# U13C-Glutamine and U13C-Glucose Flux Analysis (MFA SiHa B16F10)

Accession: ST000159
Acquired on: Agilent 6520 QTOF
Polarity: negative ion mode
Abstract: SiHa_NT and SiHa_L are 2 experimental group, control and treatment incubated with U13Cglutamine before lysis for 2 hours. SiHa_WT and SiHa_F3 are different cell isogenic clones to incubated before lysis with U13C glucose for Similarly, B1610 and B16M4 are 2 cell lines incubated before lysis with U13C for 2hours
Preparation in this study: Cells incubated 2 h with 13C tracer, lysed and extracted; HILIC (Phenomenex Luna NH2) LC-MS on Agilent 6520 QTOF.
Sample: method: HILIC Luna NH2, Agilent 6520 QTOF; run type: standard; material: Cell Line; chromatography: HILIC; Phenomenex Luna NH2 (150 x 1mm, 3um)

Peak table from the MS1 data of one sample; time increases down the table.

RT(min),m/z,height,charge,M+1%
29.99,265.005,1.3e3,-,-
30.01,831.287,1.3e3,1,49
30.01,377.273,1.1e3,-,-
30.03,249.091,1.2e3,-,-
30.03,514.949,9.7e2,-,-
30.04,667.515,2.4e3,-,-
30.04,290.062,1.8e3,-,-
30.04,830.290,1.3e3,-,-
30.06,276.102,1.4e3,-,-
30.06,412.829,1.1e3,-,-
30.08,436.972,2.1e3,-,-
30.08,212.082,1.3e3,-,-
30.08,366.161,1.3e3,-,-
30.08,335.907,1.1e3,-,-
30.08,404.997,1.0e3,-,-
30.09,668.519,1.4e3,-,-
30.09,273.100,1.1e3,-,-
30.09,267.146,1.0e3,-,-
30.09,280.986,9.9e2,-,-
30.11,277.123,1.9e3,-,-
30.11,120.036,1.4e3,-,-
30.11,585.353,1.1e3,-,-
30.13,353.138,1.5e3,-,-
30.13,463.311,1.1e3,-,-
30.13,250.078,1.0e3,-,-
30.14,288.912,2.0e3,-,-
30.14,263.106,1.9e3,-,-
30.14,599.239,1.8e3,-,-
30.14,225.079,1.4e3,-,-
30.14,345.084,1.3e3,-,-
30.16,234.080,1.3e3,-,-
30.16,525.337,1.2e3,-,-
30.16,489.289,1.1e3,-,-
30.16,448.254,9.9e2,-,-
30.18,192.073,2.5e3,-,-
30.19,318.153,2.1e3,-,-
30.19,263.102,1.8e3,-,-
30.19,319.145,1.2e3,-,-
30.19,294.105,1.0e3,-,-
30.21,277.125,1.6e3,-,-
30.21,262.077,1.2e3,-,-
30.23,304.068,1.4e3,-,-
30.24,829.288,1.7e3,-,-
30.24,351.099,1.4e3,-,-
30.24,250.075,1.3e3,-,-
30.24,448.261,1.1e3,-,-
30.26,266.152,1.7e3,-,-
30.26,327.026,1.6e3,-,-
30.26,432.257,1.3e3,-,-
30.26,377.271,1.1e3,-,-
30.26,443.132,1.0e3,-,-
30.28,291.105,2.5e3,-,-
30.28,209.070,2.4e3,-,-
30.28,380.981,1.2e3,-,-
30.31,290.064,2.0e3,-,-
30.33,205.056,1.1e3,-,-
30.33,171.140,1.1e3,-,-
30.33,190.056,9.7e2,-,-
30.34,233.050,1.7e3,-,-
30.34,120.037,1.3e3,-,-
30.38,682.534,1.1e3,-,-
30.39,250.079,1.1e3,-,-
30.41,93.039,2.0e3,-,-
30.41,473.287,1.1e3,-,-
30.43,235.185,1.6e3,-,-
30.43,294.890,1.5e3,-,-
30.43,295.159,1.2e3,-,-
30.43,333.270,1.0e3,-,-
30.43,350.107,1.0e3,-,-
30.44,361.193,1.7e3,-,-
30.44,286.053,1.4e3,-,-
30.44,348.156,1.2e3,-,-
30.48,277.122,2.0e3,-,-
30.48,353.142,1.6e3,-,-
30.48,442.143,1.1e3,-,-
30.48,212.084,1.1e3,-,-
30.48,403.004,9.8e2,-,-
30.49,249.084,1.1e3,-,-
30.49,196.905,1.0e3,-,-
30.51,448.262,1.2e3,-,-
30.51,366.161,1.1e3,-,-
30.51,304.170,9.7e2,-,-
30.51,446.247,9.6e2,-,-
30.53,173.078,1.2e3,-,-
30.54,465.157,2.0e3,-,-
30.54,276.102,1.5e3,-,-
30.54,234.082,1.5e3,-,-
30.54,143.110,1.1e3,-,-
30.56,681.531,2.1e3,-,-
30.56,390.311,1.0e3,-,-
30.59,225.079,1.5e3,-,-
30.59,261.058,1.3e3,-,-
30.59,437.345,1.1e3,-,-
30.59,273.103,1.0e3,-,-
30.59,205.055,1.0e3,-,-
30.61,263.102,1.7e3,-,-
30.63,463.321,1.2e3,-,-
30.64,345.089,1.6e3,-,-
30.64,212.081,1.3e3,-,-
30.64,234.081,1.2e3,-,-
30.64,407.164,1.2e3,-,-
30.64,214.915,1.0e3,-,-
30.64,466.143,9.8e2,-,-
30.66,233.927,2.4e3,-,-
30.66,409.242,2.1e3,-,-
30.68,220.067,1.7e3,-,-
30.69,157.125,1.8e3,-,-
30.69,254.027,1.4e3,-,-
30.71,210.934,1.8e3,-,-
30.71,261.062,1.2e3,-,-
30.73,525.335,1.2e3,-,-
30.73,319.142,1.2e3,-,-
30.76,327.026,1.7e3,-,-
30.76,430.838,1.2e3,-,-
30.76,286.049,1.1e3,-,-
30.78,443.132,1.3e3,-,-
30.79,225.076,1.3e3,-,-
30.79,366.161,1.1e3,-,-
30.79,349.077,1.1e3,-,-
30.79,367.359,9.7e2,-,-
30.81,432.260,1.7e3,-,-
30.83,290.063,1.9e3,-,-
30.83,233.051,1.6e3,-,-
30.84,276.101,1.6e3,-,-
30.86,274.882,1.4e3,-,-
30.88,234.083,1.5e3,-,-
30.89,263.107,1.6e3,-,-
30.89,286.052,1.3e3,-,-
30.91,173.077,1.2e3,-,-
30.93,402.183,1.0e3,-,-
30.94,293.891,1.5e3,-,-
30.96,286.049,1.3e3,-,-
30.96,249.088,1.1e3,-,-
30.96,448.255,9.8e2,-,-
30.96,284.269,9.8e2,-,-
30.98,235.182,1.4e3,-,-
30.99,407.155,1.2e3,-,-
30.99,133.001,1.1e3,-,-
31.01,210.933,1.8e3,-,-
31.01,212.079,1.4e3,-,-
31.01,337.898,1.2e3,-,-
31.03,186.975,2.2e3,-,-
31.03,304.064,1.3e3,-,-
31.03,265.005,1.3e3,-,-
31.03,448.259,1.0e3,-,-
31.03,288.071,1.0e3,-,-
31.06,409.243,2.3e3,-,-
31.06,171.141,1.1e3,-,-
31.08,220.065,1.5e3,-,-
31.09,432.263,1.0e3,-,-
31.11,958.975,1.0e3,-,-
31.11,262.076,9.7e2,-,-
31.13,233.925,2.4e3,-,-
31.13,290.065,1.9e3,-,-
31.13,261.059,1.5e3,-,-
31.14,120.034,1.3e3,-,-
31.14,534.810,1.1e3,-,-
31.14,196.908,1.1e3,-,-
31.14,443.128,1.1e3,-,-
31.14,349.083,1.0e3,-,-
31.14,288.066,1.0e3,-,-
31.16,294.893,1.6e3,-,-
31.16,364.891,1.3e3,-,-
31.16,407.163,1.0e3,-,-
31.16,190.057,9.9e2,-,-
31.16,254.025,9.8e2,-,-
31.18,353.143,1.5e3,-,-
31.18,339.036,1.5e3,-,-
31.18,274.053,1.2e3,-,-
31.18,273.101,1.0e3,-,-
31.19,474.844,2.1e3,-,-
31.19,263.103,1.8e3,-,-
31.21,465.155,1.9e3,-,-
31.21,263.102,1.6e3,-,-
31.21,225.078,1.6e3,-,-
31.21,351.098,1.4e3,-,-
31.21,286.051,1.1e3,-,-
31.21,293.117,9.6e2,-,-
31.23,234.080,1.6e3,-,-
31.23,348.154,1.3e3,-,-
31.23,366.161,1.0e3,-,-
31.23,362.174,9.8e2,-,-
31.24,409.238,1.9e3,1,39
31.24,293.893,1.6e3,-,-
31.24,133.000,1.0e3,-,-
31.24,194.059,9.9e2,-,-
31.26,349.079,1.3e3,-,-
31.28,210.934,1.9e3,-,-
31.33,233.048,1.8e3,-,-
31.36,289.120,1.6e3,-,-
31.36,274.056,1.6e3,-,-
31.36,249.084,1.2e3,-,-
31.38,304.069,1.2e3,-,-
31.38,273.098,1.1e3,-,-
31.39,194.909,2.4e3,-,-
31.39,393.294,1.0e3,-,-
31.43,432.260,1.1e3,-,-
31.44,599.241,1.4e3,-,-
31.44,338.897,1.1e3,-,-
31.44,349.076,1.1e3,-,-
31.44,397.867,1.0e3,-,-
31.46,220.067,1.6e3,-,-
31.46,335.904,1.5e3,-,-
31.46,250.078,1.2e3,-,-
31.46,143.110,1.0e3,-,-
31.46,407.162,1.0e3,-,-
31.48,196.906,9.8e2,-,-
31.49,409.241,2.1e3,-,-
31.49,195.038,1.7e3,-,-
31.49,225.081,1.5e3,-,-
31.49,294.894,1.2e3,-,-
31.51,311.903,1.0e3,-,-
31.51,284.267,1.0e3,-,-
31.53,194.912,2.2e3,-,-
31.53,120.037,1.3e3,-,-
31.54,212.081,1.4e3,-,-
31.54,261.057,1.4e3,-,-
31.56,288.911,1.9e3,-,-
31.58,265.007,1.1e3,-,-
31.59,345.087,1.7e3,-,-
31.59,214.919,1.0e3,-,-
31.61,463.316,1.0e3,-,-
31.63,293.893,1.7e3,-,-
31.63,262.077,1.3e3,-,-
31.63,377.190,1.2e3,-,-
31.63,207.202,9.7e2,-,-
31.64,232.064,1.0e3,-,-
31.68,225.077,1.2e3,-,-
31.68,412.825,9.7e2,-,-
31.69,234.925,1.6e3,-,-
31.69,599.239,1.4e3,-,-
31.69,288.072,1.1e3,-,-
31.73,286.049,1.1e3,-,-
31.74,982.999,2.0e3,-,-
31.74,265.004,1.3e3,-,-
31.74,194.058,1.1e3,-,-
31.74,273.097,1.0e3,-,-
31.76,276.102,1.5e3,-,-
31.78,263.104,1.6e3,-,-
31.78,319.144,1.2e3,-,-
31.78,402.181,1.1e3,-,-
31.79,196.996,2.4e3,-,-
31.81,407.159,1.0e3,-,-
31.83,264.009,1.7e3,-,-
31.83,210.937,1.6e3,-,-
31.84,304.065,1.5e3,-,-
31.84,349.076,1.3e3,-,-
31.86,709.561,1.6e3,-,-
31.86,225.080,1.5e3,-,-
31.86,286.050,1.1e3,-,-
31.86,432.260,1.0e3,-,-
31.88,353.140,1.5e3,-,-
31.88,261.062,1.2e3,-,-
31.88,254.021,1.2e3,-,-
31.89,356.996,1.6e3,-,-
31.91,330.996,1.8e3,-,-
31.91,190.056,1.1e3,-,-
31.93,370.870,1.6e3,-,-
31.94,233.045,1.8e3,-,-
31.94,366.161,1.0e3,-,-
31.96,443.131,1.2e3,1,42
32.03,194.912,2.4e3,-,-
32.03,210.931,1.7e3,-,-
32.03,264.011,1.6e3,-,-
32.04,234.924,1.7e3,-,-
32.04,250.075,1.0e3,-,-
32.06,465.156,2.0e3,-,-
32.06,286.105,1.6e3,-,-
32.06,366.158,1.2e3,-,-
32.08,288.070,1.4e3,-,-
32.09,214.916,1.2e3,-,-
32.11,173.078,1.1e3,-,-
32.11,337.902,1.1e3,-,-
32.11,287.913,1.0e3,-,-
32.13,235.182,1.4e3,-,-
32.13,273.100,1.2e3,-,-
32.13,265.007,1.2e3,-,-
32.14,263.106,1.6e3,-,-
32.14,143.108,1.0e3,-,-
32.16,261.126,1.3e3,-,-
32.16,333.270,1.0e3,-,-
32.18,234.082,1.4e3,-,-
32.19,194.911,2.4e3,-,-
32.19,345.088,1.8e3,-,-
32.19,194.058,9.7e2,-,-
32.21,233.048,1.7e3,-,-
32.21,465.151,1.6e3,-,-
32.21,120.036,1.4e3,-,-
32.24,337.898,1.2e3,-,-
32.26,171.138,1.2e3,-,-
32.26,248.046,1.0e3,-,-
32.26,250.983,9.6e2,-,-
32.28,233.050,1.5e3,-,-
32.29,263.102,1.3e3,-,-
32.29,274.053,1.3e3,-,-
32.33,361.188,1.6e3,-,-
32.33,377.188,1.3e3,-,-
32.34,274.881,1.0e3,-,-
32.36,258.923,1.7e3,-,-
32.36,261.129,1.2e3,-,-
32.39,335.142,1.0e3,-,-
32.41,351.098,1.3e3,-,-
32.43,432.258,1.1e3,-,-
32.44,273.097,1.1e3,-,-
32.44,348.153,1.0e3,-,-
32.46,233.047,1.6e3,-,-
32.46,225.077,1.3e3,-,-
32.46,173.078,1.1e3,-,-
32.48,337.903,1.0e3,-,-
32.49,205.054,1.1e3,-,-
32.49,143.111,1.1e3,-,-
32.49,262.073,1.1e3,-,-
32.51,705.993,2.2e3,-,-
32.51,353.143,1.4e3,-,-
32.54,723.578,1.4e3,-,-
32.54,407.162,1.1e3,-,-
32.56,194.910,2.3e3,-,-
32.58,465.160,1.9e3,-,-
32.58,339.037,1.4e3,-,-
32.58,264.008,1.4e3,-,-
32.58,254.023,9.8e2,-,-
32.59,406.164,1.8e3,-,-
32.59,233.049,1.5e3,-,-
32.63,120.036,1.2e3,-,-
32.63,265.005,9.9e2,-,-
32.66,261.059,1.8e3,-,-
32.66,234.080,1.4e3,-,-
32.68,288.070,1.1e3,-,-
32.69,143.108,1.2e3,-,-
32.71,367.244,1.4e3,1,29
32.73,261.128,1.2e3,-,-
32.73,364.890,1.0e3,-,-
32.74,173.076,9.8e2,-,-
32.76,195.036,2.1e3,-,-
32.76,276.100,1.4e3,-,-
32.76,212.080,1.3e3,-,-
32.78,337.900,1.1e3,-,-
32.79,190.057,1.0e3,-,-
32.81,261.057,2.2e3,-,-
32.81,274.882,1.1e3,-,-
32.84,353.138,1.5e3,-,-
32.84,273.100,1.2e3,-,-
32.86,345.093,1.4e3,-,-
32.89,334.145,2.4e3,-,-
32.89,263.104,1.8e3,-,-
32.89,361.187,1.5e3,-,-
32.93,286.103,1.8e3,-,-
32.93,351.099,1.2e3,-,-
32.93,402.181,1.0e3,-,-
32.94,330.993,1.7e3,-,-
32.94,248.047,1.0e3,-,-
32.94,967.994,9.9e2,-,-
32.96,364.892,1.3e3,-,-
32.98,356.996,1.6e3,-,-
32.98,266.151,1.0e3,-,-
32.99,262.074,1.2e3,-,-
33.01,339.035,1.5e3,-,-
33.03,254.023,1.1e3,-,-
33.04,409.239,2.3e3,-,-
33.04,390.966,1.0e3,-,-
33.04,377.270,9.9e2,-,-
33.06,220.066,1.7e3,-,-
33.06,137.939,1.0e3,-,-
33.06,434.976,1.0e3,-,-
33.08,171.139,1.1e3,-,-
33.08,365.113,9.8e2,-,-
33.09,293.893,1.5e3,-,-
33.09,348.155,1.1e3,-,-
33.09,190.055,9.8e2,-,-
33.11,290.063,1.8e3,-,-
33.13,289.119,1.6e3,-,-
33.13,352.863,1.5e3,-,-
33.13,287.104,9.6e2,-,-
33.14,233.053,1.6e3,-,-
33.18,327.025,1.9e3,-,-
33.18,294.890,1.2e3,-,-
33.18,248.044,9.8e2,-,-
33.19,335.141,1.1e3,-,-
33.21,272.103,2.3e3,-,-
33.21,288.070,1.3e3,-,-
33.21,261.128,1.3e3,-,-
33.23,361.190,1.3e3,-,-
33.24,273.097,1.0e3,-,-
33.24,326.030,9.9e2,-,-
33.26,225.076,1.5e3,-,-
33.26,235.183,1.1e3,-,-
33.28,351.102,1.2e3,-,-
33.28,407.160,1.1e3,-,-
33.29,195.037,1.7e3,-,-
33.31,345.014,1.6e3,-,-
33.31,443.130,1.4e3,1,42
33.33,286.048,1.0e3,-,-
33.34,210.936,1.9e3,-,-
33.34,465.160,1.8e3,-,-
33.34,262.077,1.1e3,-,-
33.34,448.254,1.0e3,-,-
33.36,205.055,1.0e3,-,-
33.39,349.078,1.2e3,-,-
33.41,225.080,1.5e3,-,-
33.41,329.099,1.2e3,-,-
